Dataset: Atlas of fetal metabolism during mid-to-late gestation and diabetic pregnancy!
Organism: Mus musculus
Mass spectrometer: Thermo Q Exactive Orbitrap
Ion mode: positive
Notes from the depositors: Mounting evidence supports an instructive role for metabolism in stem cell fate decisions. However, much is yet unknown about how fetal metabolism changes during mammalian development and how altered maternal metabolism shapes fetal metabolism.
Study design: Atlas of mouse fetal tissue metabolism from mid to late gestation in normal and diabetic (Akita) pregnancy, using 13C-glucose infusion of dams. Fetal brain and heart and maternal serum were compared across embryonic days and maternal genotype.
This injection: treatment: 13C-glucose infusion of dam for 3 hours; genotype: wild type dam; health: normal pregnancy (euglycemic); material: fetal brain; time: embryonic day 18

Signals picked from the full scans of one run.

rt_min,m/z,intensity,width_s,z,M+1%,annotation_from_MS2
1.97,88.0754,7.4e5,12,-,-,
1.97,215.1750,5.7e5,12,-,-,
1.97,239.1484,4.8e5,9,-,-,
1.97,218.1555,4.4e5,12,-,-,
1.97,231.1699,3.3e5,9,-,-,
1.97,302.1956,3.1e5,9,-,-,
2.02,201.1595,2.4e7,12,-,-,
2.02,256.1304,2.0e6,12,1,10,
2.02,184.1331,1.7e6,12,1,12,C10H18NO2+
2.02,247.1661,1.5e6,12,1,11,
2.02,192.1285,8.5e5,12,1,23,
2.02,160.1330,6.9e5,13,-,-,
2.02,192.1873,6.8e5,19,1,21,
2.02,239.1386,6.2e5,156,1,15,C12H19N2O3+
2.02,156.1381,5.2e5,15,-,-,
2.02,195.1226,3.8e5,18,-,-,
2.02,202.1436,2.8e5,16,-,-,
2.02,200.1451,2.5e5,19,-,-,
2.02,310.2218,2.1e5,13,-,-,
2.02,185.1282,2.1e5,13,-,-,
2.02,138.1276,2.0e5,13,-,-,
2.07,385.3416,6.1e5,28,1,19,
2.07,114.0915,2.3e5,37,-,-,
2.12,135.1015,9.1e5,22,-,-,
2.12,313.3206,4.2e5,61,1,19,
2.12,190.1071,3.4e5,302,-,-,C8H16NO4+
2.18,198.0524,2.1e6,22,1,5,C5H13NO5P+
2.18,181.0258,1.3e6,22,1,5,
2.18,234.0767,8.5e5,109,1,8,
2.18,250.0505,2.1e5,99,-,-,
2.18,192.0687,2.0e5,45,-,-,
2.23,222.0523,2.5e5,22,-,-,
2.28,188.1280,2.7e5,55,-,-,
2.33,298.0962,1.8e6,32,1,14,
2.44,246.1696,2.4e5,48,-,-,
2.55,123.0554,6.4e6,26,1,6,C6H6N2O [M+H]+
2.71,153.0657,1.5e6,35,1,7,C7H8N2O2 [M+H]+
2.71,144.9820,2.0e5,67,-,-,
2.81,146.0269,7.6e5,42,1,7,C5H8NO2S+
3.03,232.1540,8.2e5,48,1,16,C11H22NO4+
3.14,283.1032,2.2e5,39,1,14,
3.35,220.0819,2.1e5,26,1,9,
3.40,242.0995,1.9e6,42,1,9,
3.40,268.1035,1.4e6,39,1,12,C10H14N5O4+
3.40,220.1536,2.2e5,45,-,-,
3.40,220.2041,2.1e5,51,1,10,
3.46,134.0270,4.3e5,38,1,6,
3.51,220.1175,2.2e7,51,1,10,pantothenic acid; C9H17NO5 [M+H]+
3.51,323.1806,3.5e5,45,1,14,
3.51,258.1080,2.2e5,38,1,11,
3.51,461.2096,2.1e5,32,1,19,
3.56,220.0335,2.0e5,22,1,9,
3.62,202.1072,3.5e5,51,-,-,C9H16NO4+
3.62,141.0656,2.8e5,10,-,-,
3.67,220.0286,1.9e5,38,-,-,
3.73,136.0617,1.3e6,32,1,6,
3.73,218.1385,3.3e5,48,1,23,
3.78,132.0655,4.8e5,48,1,9,C5H10NO3+
3.78,168.0323,2.4e5,32,1,5,
3.88,114.0664,4.8e6,35,1,4,
3.88,166.0728,7.3e5,38,1,8,
3.88,229.1543,2.0e5,51,-,-,
3.94,141.0657,1.5e6,35,1,7,C6H9N2O2+
3.94,158.1174,8.9e5,38,1,9,C8H16NO2+
3.94,166.1423,2.2e5,35,1,9,
3.94,385.1961,2.0e5,25,1,18,
3.99,226.0818,6.0e5,35,1,10,
3.99,241.1542,4.7e5,118,1,13,C12H21N2O3+
4.04,166.0860,2.4e7,28,1,10,C9H12NO2+
4.04,120.0809,2.7e6,28,1,8,C8H10N+
4.04,377.1732,4.3e5,22,1,17,
4.10,298.1140,3.6e5,35,1,14,
4.20,154.1072,3.9e5,22,1,5,
4.25,137.0807,1.1e6,22,1,5,
4.25,88.0762,8.7e5,16,1,5,
4.25,302.1241,2.5e5,16,1,18,
4.31,262.1644,2.6e5,38,1,14,
4.36,132.1018,2.5e7,13,1,0,
4.36,137.0456,2.9e6,23,1,7,
4.36,240.1086,2.2e5,32,1,10,
4.42,144.1018,2.2e6,32,1,7,C7H14NO2+
4.42,268.1398,8.5e5,29,1,12,
4.42,228.0974,5.6e5,29,1,11,
4.42,112.0508,5.0e5,20,1,5,
4.42,217.0679,4.0e5,26,1,10,
4.42,343.1889,4.0e5,45,1,13,
4.42,132.1184,3.2e5,23,-,-,
4.42,132.1428,2.8e5,42,-,-,
4.47,133.1051,2.0e6,42,-,-,
4.47,209.0917,8.6e5,26,1,11,Kynurenine; C10H12N2O3 [M+H]+
4.47,132.0843,3.1e5,16,-,-,
4.53,204.0461,2.7e5,23,1,12,
4.53,76.0763,2.1e5,29,-,-,
4.58,162.0759,1.7e6,32,1,20,Glutamic acid gamma methyl ester; C6H11NO4 [M+H]+
4.58,204.1547,2.5e5,32,1,13,
4.58,159.0276,1.9e5,29,1,7,
4.63,204.1227,2.9e7,35,1,13,C9H18NO4+
4.63,121.0721,4.6e6,26,1,7,
4.74,86.0969,8.8e5,45,1,6,
4.74,219.0972,3.5e5,38,1,25,
4.74,132.1191,3.2e5,16,1,7,
4.74,132.1410,2.6e5,16,1,8,
4.79,118.0522,4.1e5,32,1,5,
4.79,118.1012,3.4e5,26,-,-,
4.79,118.0992,3.1e5,16,-,-,
4.79,132.0851,2.8e5,22,1,6,
4.79,118.0829,2.1e5,29,-,-,
4.85,118.0864,3.3e7,32,1,0,
4.90,119.0897,1.8e6,32,1,2,
4.90,248.1487,4.0e5,32,1,17,CAR 4:0;O; C11H21NO5 [M+H]+
4.90,118.1200,3.2e5,26,1,6,
4.90,291.0693,2.5e5,29,1,15,
4.90,150.0374,2.3e5,25,1,6,
4.90,130.0499,2.1e5,38,1,16,
4.95,150.0581,2.1e7,29,1,0,Methionine; C5H11NO2S [M+H]+
4.95,133.0317,1.5e6,25,1,6,
4.95,151.0615,1.3e6,29,1,2,
4.95,269.0874,5.8e5,35,1,14,
4.95,118.0723,3.7e5,25,1,6,
4.95,361.1452,2.7e5,35,-,-,
4.95,104.0532,2.5e5,25,-,-,
4.95,118.0898,1.9e5,29,1,12,
5.01,189.0867,8.2e5,32,1,14,Aceglutamide; C7H12N2O4 [M+H]+
5.01,118.1000,3.7e5,22,-,-,
5.01,150.0100,2.2e5,38,1,6,
5.01,118.0738,2.2e5,22,-,-,
5.06,227.0787,4.8e5,19,1,12,
5.06,150.0776,2.3e5,25,-,-,
5.11,205.0969,6.8e6,25,1,12,C11H13N2O2+
5.11,188.0704,2.5e6,25,1,11,
5.11,409.1861,3.8e5,19,1,23,
5.11,473.1771,2.0e5,25,1,22,
5.11,146.0599,2.0e5,25,-,-,
5.16,148.0603,5.0e5,28,1,7,
5.16,416.1841,3.0e5,28,1,22,
5.22,138.0548,3.3e6,28,1,7,C7H8NO2+
5.22,134.1175,1.6e6,32,1,7,
5.27,139.0501,8.3e5,25,1,6,
5.27,315.1576,3.0e5,50,1,12,
5.32,405.1413,6.6e5,19,1,17,
5.32,350.1026,4.7e5,19,1,14,
5.32,332.1461,3.4e5,19,1,11,
5.32,157.0606,3.4e5,25,1,6,
5.37,201.0521,4.7e6,25,1,5,
5.37,223.0338,8.8e5,28,1,5,
5.37,304.1149,4.5e5,19,1,11,
5.37,423.0783,3.4e5,22,1,13,
5.37,401.0965,3.2e5,16,1,11,
5.37,218.0784,2.9e5,25,1,6,
5.37,434.1211,2.9e5,25,1,14,
5.43,148.0966,1.4e6,25,1,6,
5.43,244.0926,1.2e6,25,1,9,
5.43,224.1125,2.4e5,31,1,9,
5.43,194.0480,2.0e5,25,1,10,
5.48,104.0709,2.0e6,50,1,5,
5.48,318.1305,1.4e6,19,1,10,
5.48,282.1191,8.8e5,22,1,12,
5.48,194.0843,4.2e5,148,-,-,
5.53,330.1304,7.8e5,16,1,12,
5.53,175.0711,4.4e5,25,1,11,
5.53,329.1732,4.0e5,22,1,11,
5.53,212.0132,1.9e5,69,-,-,
5.58,118.0863,2.2e7,25,1,0,C5H12NO2+
5.58,119.0896,1.2e6,25,1,2,
5.58,72.0814,7.5e5,22,1,6,
5.58,127.0502,5.7e5,25,1,4,
5.58,341.1732,5.4e5,22,1,13,
5.64,130.0862,1.2e7,22,1,0,C6H12NO2+
5.64,131.0895,9.4e5,22,1,3,
5.64,118.0525,2.9e5,25,1,5,
5.64,267.0581,2.0e5,28,1,10,
5.64,118.0723,1.9e5,19,-,-,
5.69,116.0708,2.2e7,9,-,-,
5.69,118.1198,2.9e5,19,-,-,
5.74,170.0921,2.5e6,16,1,8,C7H12N3O2+
5.74,116.1037,6.4e5,9,-,-,
5.74,166.0721,3.2e5,28,1,6,
5.79,116.0655,7.0e5,28,-,-,
5.79,116.0788,2.7e5,19,-,-,
5.79,116.0605,2.7e5,19,-,-,
5.85,116.0707,1.4e8,13,1,3,
5.85,70.0658,9.5e5,13,-,-,
5.85,120.0839,3.2e5,13,1,17,
5.85,173.0918,1.9e5,28,1,9,
5.90,116.0380,1.2e6,19,1,8,
5.90,116.0740,1.2e6,19,-,-,
5.90,116.0752,9.8e5,31,-,-,
5.90,116.0766,4.5e5,28,-,-,
5.90,162.1117,4.0e5,13,-,-,C7H16NO3+
5.90,116.0809,2.7e5,22,-,-,
5.90,189.1230,2.1e5,25,1,12,
5.90,231.1698,2.0e5,22,-,-,
5.95,117.0740,1.4e7,25,1,5,
5.95,231.1335,3.1e6,22,1,16,C10H19N2O4+
5.95,327.1576,2.0e6,34,1,14,
5.95,116.0575,2.0e6,9,1,9,
5.95,116.0371,1.6e6,28,1,6,
5.95,138.0523,5.4e5,19,-,-,
5.95,116.0879,4.3e5,25,1,11,
6.00,116.0674,2.3e6,22,1,4,
6.00,116.0833,1.5e6,22,1,7,
6.00,116.0845,1.2e6,25,1,8,
6.00,122.0810,1.2e6,9,-,-,
6.00,133.0606,6.1e5,28,1,7,
6.00,146.0809,5.7e5,13,-,-,
6.00,116.0535,5.5e5,19,1,9,
6.00,117.0680,5.4e5,28,-,-,
6.00,229.1542,2.2e5,28,1,14,
6.00,248.1235,1.9e5,22,1,11,
6.06,116.1032,1.4e6,19,-,-,
6.06,116.0664,1.2e6,28,1,7,
6.06,136.0755,5.7e5,25,1,9,
6.06,116.0395,3.2e5,12,-,-,
6.11,182.0810,7.1e6,28,1,10,Tyrosine; C9H11NO3 [M+H]+
6.11,146.0810,7.8e5,19,1,7,
6.11,165.0544,4.8e5,28,1,9,
6.16,143.0813,1.0e6,25,1,6,
6.16,116.0859,1.0e6,31,1,10,
6.16,198.0887,8.0e5,22,1,8,
6.16,161.0919,3.5e5,25,1,14,
6.21,122.0812,5.6e6,22,1,4,
6.21,333.1682,6.7e5,22,1,11,
6.21,162.0882,6.5e5,12,1,7,
6.21,162.1682,5.9e5,16,1,10,
6.21,162.0593,4.4e5,13,-,-,
6.21,160.1107,2.9e5,15,-,-,
6.21,160.1861,2.7e5,15,-,-,
6.21,160.1535,2.3e5,19,1,10,
6.21,162.1029,1.9e5,22,-,-,
6.26,162.1122,6.4e7,25,1,8,C7H16NO3+
6.26,160.1331,2.9e7,25,1,9,
6.26,166.0529,7.3e5,22,1,7,Methionine sulfoxide; C5H11NO3S [M+H]+
6.26,163.1094,2.3e5,25,-,-,
6.31,146.1174,6.2e6,25,1,7,C7H16NO2+
6.31,162.0908,5.8e5,22,1,8,
6.31,162.0568,4.7e5,28,1,8,
6.31,160.1559,3.2e5,25,1,7,
6.31,162.1179,2.7e5,22,-,-,
6.31,160.1120,2.6e5,16,-,-,
6.31,197.0894,2.5e5,22,-,-,
6.31,203.1388,2.1e5,19,-,-,
6.31,160.0788,2.1e5,28,1,9,
6.31,162.0844,1.9e5,22,-,-,
6.37,175.1075,3.4e6,22,1,8,
6.37,385.1280,3.6e5,19,1,19,C14H20N6O5S [M+H]+
6.37,116.1029,1.9e5,13,-,-,
6.47,104.0709,2.4e6,51,1,5,
6.47,203.0524,6.0e5,22,1,17,
6.52,247.0573,5.0e5,19,1,6,
6.52,284.1334,4.7e5,29,1,13,
6.52,180.0864,2.4e5,25,1,15,
6.52,198.0969,1.9e5,32,1,16,
6.58,167.0483,1.9e5,25,-,-,
6.63,259.0920,2.3e6,19,1,12,C10H15N2O6+
6.63,192.0500,2.1e5,41,1,8,
6.74,349.1169,4.1e6,22,1,14,C12H21N4O6S+
6.74,205.0681,7.6e5,22,1,13,
6.74,315.1577,2.4e5,51,-,-,
6.79,102.0553,1.2e6,9,1,8,
6.79,90.0554,8.8e5,16,-,-,
6.79,148.0966,5.1e5,28,-,-,
6.79,117.0742,3.0e5,13,-,-,
6.79,120.1000,2.4e5,25,-,-,
6.79,212.1294,1.9e5,32,-,-,
6.84,212.0947,2.2e7,51,1,8,C7H18NO4S+
6.84,191.1024,2.9e6,16,1,8,
6.84,229.1179,1.2e6,51,1,11,
6.84,171.1125,1.2e6,82,-,-,C8H15N2O2+
6.84,276.1909,6.2e5,19,1,11,
6.84,331.1525,5.4e5,16,1,14,
6.84,120.0302,3.4e5,19,-,-,
6.84,142.0473,3.1e5,16,-,-,
6.84,181.0330,2.4e5,16,-,-,
6.89,120.0656,3.5e7,19,1,0,C4H10NO3+
6.89,102.0553,2.0e6,13,1,5,
6.89,121.0689,1.6e6,19,1,12,
6.89,263.0731,1.3e6,16,1,11,
6.89,310.1125,7.9e5,19,1,13,
6.89,74.0606,6.5e5,19,1,4,
6.89,332.0944,5.1e5,16,1,16,
6.89,429.1707,3.4e5,16,1,16,
6.89,360.1491,2.4e5,16,1,18,
6.89,274.0913,1.9e5,22,-,-,
6.95,258.0634,5.6e5,25,-,-,
7.00,132.0653,3.2e6,16,1,11,
7.00,280.0914,2.2e6,13,-,-,C8H20NO6P [M+Na]+
7.00,174.0871,7.9e5,19,-,-,
7.00,296.0652,2.8e5,13,-,-,
7.05,258.1095,1.7e8,16,1,9,C8H21NO6P+
7.05,336.0865,1.1e6,16,-,-,
7.05,362.0827,1.0e6,19,1,11,
7.05,515.2121,8.7e5,13,-,-,
7.05,284.1058,6.4e5,19,-,-,
7.05,259.1074,4.8e5,16,-,-,
7.05,262.1023,4.7e5,16,-,-,
7.05,124.9990,3.7e5,16,-,-,
7.05,361.0864,2.6e5,16,-,-,
7.05,469.1968,2.5e5,16,-,-,
7.05,184.0730,2.0e5,19,-,-,
7.10,146.1173,4.0e6,19,1,10,C7H16NO2+
7.10,258.0001,1.0e6,16,-,-,
7.10,258.2223,5.4e5,19,-,-,
7.10,245.0798,4.1e5,22,-,-,
7.10,170.0573,3.0e5,22,-,-,
7.10,258.0873,2.0e5,16,-,-,
7.16,133.0737,9.4e6,12,-,-,
7.16,132.0705,4.4e6,25,-,-,
7.16,132.0673,3.1e6,31,1,12,
7.16,147.0757,1.7e6,15,-,-,Glutamine; C5H10N2O3 [M+H]+
7.16,258.1645,2.4e5,25,-,-,
7.21,132.0766,9.1e8,12,1,5,
7.21,90.0554,7.0e6,22,1,9,
7.21,389.1785,4.1e6,18,1,12,
7.21,143.0482,3.4e6,9,-,-,
7.26,132.1174,8.8e6,12,1,7,
7.26,132.0540,1.8e6,19,-,-,
7.26,132.0888,1.6e6,25,-,-,
7.26,93.0654,9.1e5,28,-,-,
7.26,343.1637,8.3e5,37,1,12,
7.26,72.0557,4.0e5,28,-,-,
7.31,263.1456,1.9e7,18,1,9,C8H19N6O4+
7.31,133.0737,1.1e7,19,1,5,
7.31,90.0555,6.6e6,15,1,10,
7.31,132.0726,6.0e6,21,-,-,
7.31,143.0483,5.0e6,22,-,-,
7.31,132.0920,3.9e6,19,1,5,
7.31,130.0501,3.6e6,9,-,-,
7.31,215.0692,3.5e6,18,1,15,
7.31,108.0116,1.7e6,22,-,-,
7.31,132.1006,1.4e6,22,-,-,
7.31,465.0979,6.8e5,18,-,-,
7.31,626.0794,6.5e5,15,-,-,
7.31,218.0792,5.7e5,18,-,-,
7.31,393.0767,5.2e5,18,-,-,
7.31,264.1425,4.3e5,18,-,-,
7.31,167.0482,3.8e5,28,-,-,
7.31,87.0790,3.7e5,25,-,-,
7.31,590.1118,3.0e5,22,-,-,
7.31,257.0908,2.9e5,12,-,-,
7.31,507.1196,2.7e5,18,-,-,
7.31,145.0443,2.4e5,21,-,-,
7.36,126.0220,6.8e7,25,1,2,
7.36,251.0360,1.5e7,22,1,4,C4H15N2O6S2+
7.36,132.1166,1.3e7,19,1,5,
7.36,148.0795,9.2e6,12,1,19,
7.36,132.0377,6.9e6,18,1,4,
7.36,132.0715,6.0e6,25,-,-,
7.36,132.0601,5.7e6,31,-,-,
7.36,132.0818,5.5e6,31,-,-,
7.36,132.0807,4.0e6,31,-,-,
7.36,376.0503,2.6e6,18,1,8,
7.36,132.0555,2.5e6,22,-,-,
7.36,501.0646,1.1e6,18,1,11,
7.36,127.0212,4.8e5,21,-,-,
7.36,518.0913,4.8e5,18,-,-,
7.36,133.0717,3.1e5,37,-,-,
7.41,132.0835,2.1e6,31,-,-,
7.41,151.0896,6.8e5,12,-,-,
7.41,278.1453,5.6e5,19,1,24,
7.41,132.0329,4.5e5,22,-,-,
7.41,522.1191,3.6e5,25,-,-,
7.41,230.0952,3.5e5,31,-,-,
7.41,217.1290,2.3e5,25,-,-,
7.41,127.0191,2.2e5,25,-,-,
7.46,132.0935,4.6e6,25,1,4,
7.46,147.0694,5.6e5,19,-,-,
7.46,147.0814,4.8e5,22,-,-,
7.46,272.0904,3.6e5,25,-,-,
7.46,126.0370,3.6e5,28,-,-,
7.46,235.0412,2.7e5,22,-,-,
7.46,789.1284,2.5e5,19,-,-,
7.46,129.0658,2.1e5,22,-,-,
7.52,132.0618,3.1e6,25,-,-,
7.52,664.1150,2.4e6,22,1,28,
7.52,348.0694,1.7e6,25,1,13,
7.52,132.0872,1.6e6,16,-,-,
7.52,114.0663,1.3e6,37,-,-,
7.52,110.0272,1.1e6,22,-,-,
7.52,147.0281,1.0e6,19,1,18,
7.52,132.0647,8.8e5,25,-,-,
7.52,125.9838,5.7e5,34,-,-,
7.52,84.0448,4.4e5,16,-,-,
7.52,147.0886,2.7e5,12,-,-,
7.57,147.0761,1.1e8,25,1,18,Glutamine; C5H10N2O3 [M+H]+
7.57,130.0500,1.4e7,25,-,-,
7.57,150.0862,4.5e6,22,-,-,
7.57,131.0533,2.9e6,25,-,-,
7.57,332.5610,1.1e6,22,2,34,
7.57,148.0733,9.3e5,22,-,-,
7.57,293.1448,6.7e5,19,-,-,
7.57,101.0713,2.9e5,25,-,-,
7.57,295.1517,2.4e5,19,1,28,
7.57,294.1483,2.3e5,19,-,-,
7.62,133.0605,2.6e6,22,1,11,
7.62,151.0896,1.1e6,16,-,-,
7.62,147.0951,1.0e6,19,1,16,
7.62,147.0297,9.8e5,22,1,19,
7.62,147.0824,7.2e5,19,-,-,
7.62,147.0711,7.0e5,12,-,-,
7.62,147.0584,6.3e5,15,-,-,
